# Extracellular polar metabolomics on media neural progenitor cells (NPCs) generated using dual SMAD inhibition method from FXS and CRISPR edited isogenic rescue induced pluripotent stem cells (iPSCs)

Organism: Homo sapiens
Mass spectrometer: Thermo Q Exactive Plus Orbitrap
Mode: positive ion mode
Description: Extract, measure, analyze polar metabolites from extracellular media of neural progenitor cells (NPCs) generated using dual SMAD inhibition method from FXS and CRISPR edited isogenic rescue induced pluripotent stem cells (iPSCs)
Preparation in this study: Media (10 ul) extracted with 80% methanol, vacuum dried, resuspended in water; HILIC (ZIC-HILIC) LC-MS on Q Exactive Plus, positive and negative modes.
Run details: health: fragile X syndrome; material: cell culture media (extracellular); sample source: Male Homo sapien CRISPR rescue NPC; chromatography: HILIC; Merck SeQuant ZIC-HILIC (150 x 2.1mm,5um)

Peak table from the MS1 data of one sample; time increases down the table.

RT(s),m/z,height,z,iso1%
217,368.424,1.0e5,-,-
217,100.022,8.6e4,-,-
217,71.061,8.5e4,-,-
217,257.149,7.5e4,-,-
217,261.120,7.4e4,-,-
217,211.180,5.6e4,-,-
219,105.074,1.1e5,-,-
219,200.237,9.6e4,-,-
219,717.365,9.2e4,-,-
219,137.107,7.9e4,-,-
219,206.092,6.8e4,-,-
220,170.100,1.6e5,-,-
220,196.077,1.3e5,-,-
220,154.075,9.9e4,-,-
220,85.040,7.3e4,-,-
222,170.057,2.0e5,-,-
222,274.054,1.7e5,-,-
222,105.111,1.6e5,-,-
222,138.055,1.4e5,-,-
223,110.060,2.7e5,-,-
223,118.123,1.0e5,-,-
223,389.256,8.1e4,-,-
223,269.100,6.7e4,-,-
223,106.053,6.4e4,-,-
225,149.071,4.1e5,-,-
225,146.081,3.8e5,-,-
225,141.066,3.2e5,-,-
225,230.140,3.1e5,-,-
225,193.097,3.1e5,-,-
225,181.097,2.9e5,-,-
225,154.097,2.5e5,-,-
225,165.102,2.2e5,-,-
225,233.078,2.2e5,-,-
225,291.084,2.0e5,-,-
225,149.082,1.6e5,-,-
225,131.162,1.6e5,-,-
225,116.090,1.4e5,-,-
225,106.065,1.4e5,-,-
225,179.081,1.3e5,-,-
225,203.121,1.3e5,-,-
